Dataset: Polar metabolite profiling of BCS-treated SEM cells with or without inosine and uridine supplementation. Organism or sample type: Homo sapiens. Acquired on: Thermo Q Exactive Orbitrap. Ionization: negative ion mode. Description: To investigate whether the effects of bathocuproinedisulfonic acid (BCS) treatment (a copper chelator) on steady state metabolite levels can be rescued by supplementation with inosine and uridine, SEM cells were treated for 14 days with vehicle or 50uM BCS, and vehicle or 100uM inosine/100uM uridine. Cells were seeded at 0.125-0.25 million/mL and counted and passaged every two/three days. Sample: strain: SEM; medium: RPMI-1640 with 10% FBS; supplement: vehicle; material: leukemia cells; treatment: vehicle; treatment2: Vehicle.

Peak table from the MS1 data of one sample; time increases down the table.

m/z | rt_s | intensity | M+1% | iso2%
171.031 | 666 | 6.5e4 | - | -
306.028 | 666 | 6.4e4 | - | -
270.939 | 667 | 3.4e5 | - | -
88.991 | 667 | 2.8e5 | - | -
289.949 | 667 | 1.1e5 | - | -
368.994 | 667 | 9.9e4 | - | -
251.077 | 667 | 8.8e4 | - | -
161.047 | 667 | 8.7e4 | - | -
325.022 | 667 | 7.4e4 | - | -
277.018 | 667 | 7.3e4 | - | -
270.991 | 667 | 7.2e4 | - | -
349.041 | 667 | 6.3e4 | - | -
237.125 | 667 | 5.1e4 | - | -
121.042 | 667 | 4.4e4 | - | -
229.036 | 667 | 4.3e4 | - | -
203.021 | 669 | 4.0e5 | - | -
366.927 | 669 | 1.2e5 | - | -
384.988 | 669 | 1.1e5 | - | -
425.093 | 669 | 1.1e5 | - | -
312.942 | 669 | 1.0e5 | - | -
247.057 | 669 | 6.9e4 | - | -
198.061 | 669 | 4.3e4 | - | -
171.989 | 669 | 4.1e4 | - | -
189.041 | 669 | 3.8e4 | - | -
287.953 | 670 | 2.5e5 | - | -
175.017 | 670 | 1.1e5 | - | -
181.026 | 670 | 5.6e4 | - | -
483.079 | 670 | 5.1e4 | - | -
441.033 | 670 | 4.8e4 | - | -
479.067 | 670 | 4.7e4 | - | -
410.046 | 671 | 6.6e5 | 28 | -
390.982 | 671 | 2.6e5 | - | -
278.999 | 671 | 1.2e5 | - | -
187.026 | 671 | 9.9e4 | - | -
348.916 | 671 | 7.3e4 | - | -
380.543 | 671 | 6.4e4 | - | -
421.007 | 671 | 6.4e4 | - | -
235.046 | 671 | 5.3e4 | - | -
216.020 | 671 | 5.1e4 | - | -
439.053 | 672 | 2.2e5 | - | -
261.073 | 672 | 1.3e5 | - | -
208.938 | 672 | 1.1e5 | - | -
231.051 | 672 | 8.9e4 | - | -
119.036 | 672 | 4.4e4 | - | -
497.078 | 672 | 4.1e4 | - | -
175.018 | 673 | 1.5e5 | - | -
438.057 | 673 | 6.3e4 | - | -
513.017 | 673 | 5.0e4 | - | -
319.048 | 673 | 4.7e4 | - | -
144.031 | 673 | 4.6e4 | - | -
303.036 | 675 | 2.6e5 | - | -
495.079 | 675 | 1.4e5 | - | -
493.064 | 675 | 1.3e5 | - | -
391.020 | 675 | 1.2e5 | - | -
206.003 | 675 | 1.1e5 | - | -
157.015 | 675 | 9.9e4 | - | -
191.037 | 675 | 5.3e4 | - | -
193.008 | 675 | 5.3e4 | - | -
208.987 | 675 | 4.4e4 | - | -
127.005 | 676 | 1.3e6 | - | -
408.047 | 676 | 1.3e6 | - | -
128.037 | 676 | 1.1e6 | - | -
145.015 | 676 | 9.4e5 | - | -
293.051 | 676 | 6.4e5 | 12 | -
217.036 | 676 | 6.2e5 | 12 | -
138.972 | 676 | 2.6e5 | - | -
272.041 | 676 | 2.5e5 | - | -
511.074 | 676 | 1.6e5 | - | -
129.032 | 676 | 1.4e5 | - | -
235.010 | 676 | 1.1e5 | - | -
202.036 | 676 | 5.9e4 | - | -
340.203 | 676 | 5.2e4 | - | -
405.067 | 676 | 4.5e4 | - | -
390.036 | 677 | 8.0e5 | - | -
99.009 | 677 | 7.5e5 | - | -
513.090 | 677 | 3.3e5 | 19 | -
231.015 | 677 | 1.8e5 | - | -
509.059 | 677 | 1.2e5 | - | -
174.938 | 677 | 1.0e5 | - | -
302.966 | 677 | 9.4e4 | - | -
422.039 | 677 | 9.3e4 | - | -
143.036 | 677 | 7.4e4 | - | -
494.928 | 677 | 6.7e4 | - | -
406.043 | 677 | 6.6e4 | - | -
431.026 | 677 | 5.4e4 | - | -
421.042 | 677 | 4.0e4 | - | -
194.928 | 678 | 2.9e5 | - | -
156.003 | 678 | 5.2e4 | - | -
405.012 | 678 | 4.3e4 | - | -
136.005 | 678 | 4.1e4 | - | -
87.009 | 679 | 7.2e5 | - | -
186.005 | 679 | 5.2e5 | 9 | -
98.956 | 679 | 1.4e5 | - | -
350.042 | 679 | 7.7e4 | - | -
249.062 | 679 | 5.6e4 | - | -
549.053 | 679 | 5.2e4 | - | -
171.067 | 679 | 4.8e4 | - | -
294.993 | 680 | 5.9e5 | 10 | -
142.016 | 680 | 2.4e5 | - | -
191.028 | 680 | 1.2e5 | - | -
374.041 | 680 | 9.7e4 | - | -
512.094 | 680 | 9.0e4 | - | -
157.088 | 680 | 7.1e4 | - | -
377.072 | 680 | 5.2e4 | - | -
229.959 | 680 | 5.1e4 | - | -
567.066 | 680 | 3.9e4 | - | -
251.962 | 682 | 6.7e5 | - | -
375.038 | 682 | 3.3e5 | - | -
463.003 | 682 | 3.3e5 | 17 | -
442.017 | 682 | 2.6e5 | - | -
170.995 | 682 | 1.1e5 | - | -
213.002 | 682 | 7.2e4 | - | -
190.950 | 682 | 5.7e4 | - | -
209.036 | 682 | 3.6e4 | - | -
212.990 | 683 | 2.1e5 | - | -
189.041 | 683 | 6.5e4 | - | -
565.049 | 683 | 5.5e4 | - | -
80.012 | 683 | 5.1e4 | - | -
188.021 | 683 | 4.4e4 | - | -
299.880 | 683 | 4.1e4 | - | -
461.075 | 683 | 4.0e4 | - | -
362.052 | 683 | 3.7e4 | - | -
365.036 | 684 | 1.0e6 | 15 | -
124.018 | 684 | 6.0e5 | - | -
364.028 | 684 | 1.1e5 | - | -
395.083 | 684 | 5.7e4 | - | -
379.068 | 684 | 4.5e4 | - | -
504.067 | 684 | 4.0e4 | - | -
80.965 | 685 | 7.1e5 | - | -
123.010 | 685 | 2.9e5 | - | -
293.997 | 685 | 2.1e5 | - | -
78.959 | 685 | 1.5e5 | - | -
98.967 | 685 | 1.3e5 | - | -
111.021 | 685 | 1.1e5 | - | -
371.975 | 685 | 1.0e5 | - | -
261.025 | 685 | 8.9e4 | - | -
305.063 | 685 | 8.7e4 | - | -
431.013 | 685 | 6.8e4 | - | -
390.048 | 685 | 5.6e4 | - | -
181.026 | 685 | 4.8e4 | - | -
164.036 | 685 | 4.3e4 | - | -
121.042 | 685 | 3.8e4 | - | -
211.002 | 685 | 3.8e4 | - | -
335.052 | 685 | 3.4e4 | - | -
504.929 | 686 | 1.2e6 | 21 | 15
372.971 | 686 | 3.7e5 | 18 | -
402.995 | 686 | 3.6e5 | 13 | -
244.046 | 686 | 2.3e5 | - | -
191.011 | 686 | 1.6e5 | - | -
233.031 | 686 | 1.5e5 | - | -
191.013 | 686 | 1.3e5 | - | -
252.960 | 686 | 1.2e5 | - | -
423.058 | 686 | 8.9e4 | - | -
143.073 | 686 | 6.4e4 | - | -
287.041 | 686 | 5.5e4 | - | -
382.965 | 686 | 4.3e4 | - | -
216.015 | 688 | 9.1e5 | 22 | -
333.046 | 688 | 8.4e5 | - | -
87.009 | 688 | 7.7e5 | - | -
125.026 | 688 | 3.3e5 | - | -
174.014 | 688 | 1.9e5 | - | -
252.463 | 688 | 1.7e5 | - | -
433.062 | 688 | 1.3e5 | - | -
392.903 | 688 | 1.1e5 | - | -
394.938 | 688 | 8.5e4 | - | -
199.008 | 688 | 8.4e4 | - | -
277.020 | 688 | 8.4e4 | - | -
181.015 | 688 | 8.3e4 | - | -
479.068 | 688 | 6.6e4 | - | -
564.952 | 688 | 6.6e4 | - | -
522.078 | 688 | 5.1e4 | - | -
533.059 | 688 | 4.7e4 | - | -
261.966 | 688 | 4.3e4 | - | -
190.952 | 688 | 4.1e4 | - | -
134.026 | 688 | 4.0e4 | - | -
169.015 | 689 | 1.1e5 | - | -
219.176 | 689 | 7.3e4 | - | -
602.912 | 689 | 6.8e4 | - | -
309.992 | 689 | 6.0e4 | - | -
376.041 | 689 | 5.7e4 | - | -
320.034 | 689 | 5.6e4 | - | -
187.098 | 689 | 5.3e4 | - | -
262.057 | 689 | 4.9e4 | - | -
158.926 | 689 | 4.8e4 | - | -
450.948 | 689 | 4.5e4 | - | -
319.989 | 689 | 4.1e4 | - | -
145.015 | 690 | 9.1e5 | - | -
321.046 | 690 | 2.4e5 | - | -
310.988 | 690 | 2.0e5 | - | -
288.987 | 690 | 1.6e5 | - | -
290.967 | 690 | 1.4e5 | - | -
272.992 | 690 | 1.4e5 | - | -
189.005 | 690 | 1.1e5 | - | -
215.020 | 690 | 5.7e4 | - | -
497.078 | 690 | 4.8e4 | - | -
291.008 | 690 | 4.7e4 | - | -
128.037 | 691 | 1.1e6 | - | -
112.989 | 691 | 4.5e5 | - | -
505.064 | 691 | 1.3e5 | - | -
537.053 | 691 | 8.7e4 | - | -
